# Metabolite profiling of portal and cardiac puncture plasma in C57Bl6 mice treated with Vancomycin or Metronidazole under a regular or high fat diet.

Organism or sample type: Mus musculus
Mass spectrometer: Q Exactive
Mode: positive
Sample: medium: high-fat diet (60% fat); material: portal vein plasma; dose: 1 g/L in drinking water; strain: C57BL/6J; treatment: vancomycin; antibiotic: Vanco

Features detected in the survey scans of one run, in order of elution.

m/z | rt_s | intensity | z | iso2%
126.102 | 576 | 1.8e6 | - | -
151.096 | 576 | 4.4e5 | - | -
188.127 | 577 | 1.0e6 | - | -
167.012 | 577 | 1.8e6 | - | -
84.959 | 578 | 3.1e5 | - | -
483.632 | 578 | 1.5e5 | 3 | -
109.075 | 578 | 2.0e5 | 1 | -
716.429 | 578 | 1.6e5 | 2 | -
132.101 | 578 | 2.3e5 | - | -
102.127 | 579 | 1.7e6 | - | -
90.054 | 579 | 2.2e5 | - | -
512.982 | 579 | 3.4e5 | 1 | -
191.138 | 579 | 2.1e5 | - | -
122.071 | 580 | 3.5e5 | - | -
102.127 | 580 | 1.7e6 | - | -
144.101 | 580 | 7.5e5 | 1 | -
513.317 | 581 | 2.4e5 | 1 | -
118.086 | 581 | 5.7e5 | - | -
122.071 | 581 | 4.3e5 | 1 | -
118.086 | 585 | 5.3e5 | - | -
132.101 | 586 | 2.4e5 | - | -
171.148 | 587 | 5.5e5 | - | -
118.086 | 587 | 5.0e5 | - | -
296.043 | 588 | 1.7e5 | - | -
84.959 | 588 | 2.7e5 | - | -
130.086 | 588 | 4.0e5 | - | -
435.110 | 588 | 2.4e5 | 1 | 10
527.658 | 589 | 2.8e5 | 3 | -
413.128 | 589 | 3.2e5 | 1 | -
148.042 | 589 | 1.6e5 | - | -
102.127 | 590 | 1.6e6 | - | -
128.070 | 590 | 1.6e5 | - | -
204.152 | 590 | 1.4e6 | 1 | -
217.103 | 591 | 1.5e5 | - | -
117.138 | 591 | 1.6e5 | 1 | -
204.146 | 591 | 2.0e5 | 1 | -
135.101 | 592 | 2.4e5 | - | -
102.127 | 593 | 1.7e6 | - | -
276.153 | 593 | 3.2e5 | 1 | -
171.148 | 593 | 6.5e5 | - | -
